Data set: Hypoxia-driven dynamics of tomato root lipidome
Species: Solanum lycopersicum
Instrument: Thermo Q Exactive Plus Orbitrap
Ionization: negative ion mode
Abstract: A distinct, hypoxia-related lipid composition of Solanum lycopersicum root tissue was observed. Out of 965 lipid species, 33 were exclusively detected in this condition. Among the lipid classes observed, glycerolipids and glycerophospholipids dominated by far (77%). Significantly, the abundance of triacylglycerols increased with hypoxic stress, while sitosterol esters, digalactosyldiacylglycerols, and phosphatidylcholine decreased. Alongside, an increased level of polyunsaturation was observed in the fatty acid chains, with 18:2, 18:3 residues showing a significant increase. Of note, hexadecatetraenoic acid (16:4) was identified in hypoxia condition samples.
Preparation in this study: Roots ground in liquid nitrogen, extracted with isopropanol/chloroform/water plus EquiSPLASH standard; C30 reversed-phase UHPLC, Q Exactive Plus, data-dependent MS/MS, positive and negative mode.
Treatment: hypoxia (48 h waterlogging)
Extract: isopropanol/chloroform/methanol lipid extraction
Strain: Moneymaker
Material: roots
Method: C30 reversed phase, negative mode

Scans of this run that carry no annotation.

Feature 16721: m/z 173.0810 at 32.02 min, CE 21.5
VERY STRONG, >50%: 111.0801 / 173.0811
STRONG, 15-50%: 78.9531 / 112.9842
MEDIUM, 4-15%: 115.9188 / 129.8775 / 166.0674

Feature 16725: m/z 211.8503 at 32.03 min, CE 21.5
VERY STRONG, >50%: 179.8582
STRONG, 15-50%: 180.8583 / 211.8484
MEDIUM, 4-15%: 118.9227
WEAK, <4%: 176.8801

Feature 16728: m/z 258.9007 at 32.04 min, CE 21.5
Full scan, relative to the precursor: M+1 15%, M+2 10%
VERY STRONG, >50%: 164.8880 / 200.8582
MEDIUM, 4-15%: 138.9574 / 206.8720 / 226.8073
WEAK, <4%: 258.8979

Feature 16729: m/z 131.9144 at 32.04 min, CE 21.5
VERY STRONG, >50%: 115.9193
STRONG, 15-50%: 99.9243
WEAK, <4%: 83.0828 / 100.9322 / 129.1675

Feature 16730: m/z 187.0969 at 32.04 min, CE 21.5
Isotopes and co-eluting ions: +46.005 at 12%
VERY STRONG, >50%: 187.0969
STRONG, 15-50%: 125.0958 / 142.8968 / 143.8981 / 158.8918 / 159.8931
MEDIUM, 4-15%: 74.0349 / 99.9244 / 115.9191 / 161.8648
WEAK, <4%: 51.0572 / 73.9468 / 104.0619

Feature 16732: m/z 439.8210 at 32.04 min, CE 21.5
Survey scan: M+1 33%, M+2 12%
VERY STRONG, >50%: 267.7864
STRONG, 15-50%: 199.8506
MEDIUM, 4-15%: 196.8939 / 210.8291 / 299.7756

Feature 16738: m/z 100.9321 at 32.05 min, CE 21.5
VERY STRONG, >50%: 100.9244 / 100.9320 / 100.9445
STRONG, 15-50%: 99.9243

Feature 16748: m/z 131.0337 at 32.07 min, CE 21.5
VERY STRONG, >50%: 87.0436 / 99.9245 / 113.9247
STRONG, 15-50%: 85.0641 / 131.0335

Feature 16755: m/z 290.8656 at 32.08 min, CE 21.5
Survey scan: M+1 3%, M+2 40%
VERY STRONG, >50%: 258.8756
MEDIUM, 4-15%: 164.8877
WEAK, <4%: 290.8648

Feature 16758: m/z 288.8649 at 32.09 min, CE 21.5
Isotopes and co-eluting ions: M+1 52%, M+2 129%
VERY STRONG, >50%: 256.8748
MEDIUM, 4-15%: 162.8870
WEAK, <4%: 288.8659

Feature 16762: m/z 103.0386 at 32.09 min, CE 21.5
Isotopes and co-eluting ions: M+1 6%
VERY STRONG, >50%: 57.0331
STRONG, 15-50%: 59.0487 / 103.0384
MEDIUM, 4-15%: 100.9242

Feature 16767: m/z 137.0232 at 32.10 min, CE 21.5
VERY STRONG, >50%: 93.0330 / 93.0442 / 137.0233
MEDIUM, 4-15%: 61.9229

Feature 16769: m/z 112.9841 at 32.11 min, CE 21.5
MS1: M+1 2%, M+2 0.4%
VERY STRONG, >50%: 68.9942
MEDIUM, 4-15%: 112.9842
WEAK, <4%: 59.0488

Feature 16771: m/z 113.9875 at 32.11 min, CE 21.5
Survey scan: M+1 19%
VERY STRONG, >50%: 68.9942 / 69.9975
STRONG, 15-50%: 113.9876
MEDIUM, 4-15%: 97.9299
WEAK, <4%: 57.0330 / 59.0486

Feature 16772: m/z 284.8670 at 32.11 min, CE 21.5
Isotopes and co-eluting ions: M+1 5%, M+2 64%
VERY STRONG, >50%: 252.8768
MEDIUM, 4-15%: 112.9838 / 158.8892 / 284.8673

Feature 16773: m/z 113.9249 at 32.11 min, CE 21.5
VERY STRONG, >50%: 68.9942 / 69.9975
STRONG, 15-50%: 113.9248
MEDIUM, 4-15%: 59.0487
WEAK, <4%: 57.0330 / 97.9299

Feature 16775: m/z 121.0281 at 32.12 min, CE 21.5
VERY STRONG, >50%: 121.0282
WEAK, <4%: 57.0670 / 61.9868 / 99.9442

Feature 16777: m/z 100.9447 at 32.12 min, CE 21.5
VERY STRONG, >50%: 100.9445
MEDIUM, 4-15%: 70.9344

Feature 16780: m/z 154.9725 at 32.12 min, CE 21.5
VERY STRONG, >50%: 112.9842
STRONG, 15-50%: 60.9856
MEDIUM, 4-15%: 58.9900 / 68.9943
WEAK, <4%: 101.0370 / 111.0439 / 154.9728

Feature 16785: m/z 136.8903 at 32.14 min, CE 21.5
VERY STRONG, >50%: 136.8904
MEDIUM, 4-15%: 93.0332 / 93.0442

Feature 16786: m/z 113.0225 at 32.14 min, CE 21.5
VERY STRONG, >50%: 68.9942

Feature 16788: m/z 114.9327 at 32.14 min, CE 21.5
VERY STRONG, >50%: 68.9942 / 114.9327
STRONG, 15-50%: 99.9243
MEDIUM, 4-15%: 97.9299
WEAK, <4%: 61.9451

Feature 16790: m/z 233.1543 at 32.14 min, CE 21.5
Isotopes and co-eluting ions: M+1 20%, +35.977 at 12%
VERY STRONG, >50%: 233.1542
STRONG, 15-50%: 138.9987
MEDIUM, 4-15%: 112.9841 / 188.9415 / 200.9398 / 201.9404
WEAK, <4%: 74.0819 / 83.0486 / 99.9552 / 113.0031 / 124.0219 / 137.0029 / 157.8842 / 158.8927 / 159.8925

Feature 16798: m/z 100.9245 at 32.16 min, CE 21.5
VERY STRONG, >50%: 100.9244 / 100.9320 / 100.9445
STRONG, 15-50%: 99.9243

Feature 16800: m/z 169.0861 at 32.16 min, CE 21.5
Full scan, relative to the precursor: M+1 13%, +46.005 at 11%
VERY STRONG, >50%: 125.0957
STRONG, 15-50%: 134.8931 / 169.0855
MEDIUM, 4-15%: 71.0487 / 83.0484 / 134.8834

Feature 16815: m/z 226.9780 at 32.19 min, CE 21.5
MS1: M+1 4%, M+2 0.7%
VERY STRONG, >50%: 112.9841
MEDIUM, 4-15%: 68.9942

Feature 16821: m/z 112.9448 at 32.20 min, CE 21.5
VERY STRONG, >50%: 68.9942

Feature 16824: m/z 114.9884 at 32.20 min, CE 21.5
VERY STRONG, >50%: 68.9942 / 99.9242
MEDIUM, 4-15%: 66.9650 / 97.9300 / 114.9882

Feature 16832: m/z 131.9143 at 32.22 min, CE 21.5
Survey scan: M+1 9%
VERY STRONG, >50%: 115.9193
STRONG, 15-50%: 70.7524 / 99.9242
MEDIUM, 4-15%: 100.9318
WEAK, <4%: 60.2842 / 122.2115

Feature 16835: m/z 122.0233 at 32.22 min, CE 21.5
VERY STRONG, >50%: 69.5546
STRONG, 15-50%: 122.0233
MEDIUM, 4-15%: 69.7526 / 94.0284 / 97.2668

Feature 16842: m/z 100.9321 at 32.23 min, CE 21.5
VERY STRONG, >50%: 100.9320
WEAK, <4%: 99.0662

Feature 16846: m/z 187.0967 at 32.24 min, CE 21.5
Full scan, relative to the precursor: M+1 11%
VERY STRONG, >50%: 187.0968
STRONG, 15-50%: 125.0959 / 142.8970 / 143.8978 / 158.8922 / 159.8928
MEDIUM, 4-15%: 99.9244 / 115.9195 / 128.9826

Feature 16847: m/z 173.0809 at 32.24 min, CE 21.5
VERY STRONG, >50%: 111.0802 / 173.0810
STRONG, 15-50%: 112.9838
MEDIUM, 4-15%: 59.0122 / 76.9567 / 78.9527 / 100.0938 / 129.8776

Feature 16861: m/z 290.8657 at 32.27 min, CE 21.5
VERY STRONG, >50%: 258.8756
MEDIUM, 4-15%: 164.8880
WEAK, <4%: 290.8656

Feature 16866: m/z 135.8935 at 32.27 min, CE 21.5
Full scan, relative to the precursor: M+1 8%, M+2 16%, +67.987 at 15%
VERY STRONG, >50%: 135.8935
STRONG, 15-50%: 70.7556
MEDIUM, 4-15%: 68.6487

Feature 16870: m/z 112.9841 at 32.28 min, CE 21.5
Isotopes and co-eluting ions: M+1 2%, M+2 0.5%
VERY STRONG, >50%: 68.9942
MEDIUM, 4-15%: 112.9841
WEAK, <4%: 59.0487

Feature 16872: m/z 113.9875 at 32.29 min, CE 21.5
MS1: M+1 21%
VERY STRONG, >50%: 68.9942 / 69.9975
STRONG, 15-50%: 113.9876
MEDIUM, 4-15%: 59.0486 / 71.0766 / 97.9297
WEAK, <4%: 57.0329 / 71.0726

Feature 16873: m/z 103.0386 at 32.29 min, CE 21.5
VERY STRONG, >50%: 57.0331
STRONG, 15-50%: 59.0486 / 103.0387
MEDIUM, 4-15%: 93.0460

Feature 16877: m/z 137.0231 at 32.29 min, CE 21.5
VERY STRONG, >50%: 93.0330 / 93.0442 / 137.0230
MEDIUM, 4-15%: 74.0763

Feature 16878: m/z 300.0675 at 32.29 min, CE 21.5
VERY STRONG, >50%: 112.9841
STRONG, 15-50%: 255.9292
MEDIUM, 4-15%: 68.9941 / 70.9190 / 70.9230 / 187.9411 / 211.9391 / 231.9312 / 243.9290 / 254.9218 / 263.8905
WEAK, <4%: 78.8943 / 114.8486 / 118.9228 / 240.9165 / 248.2943
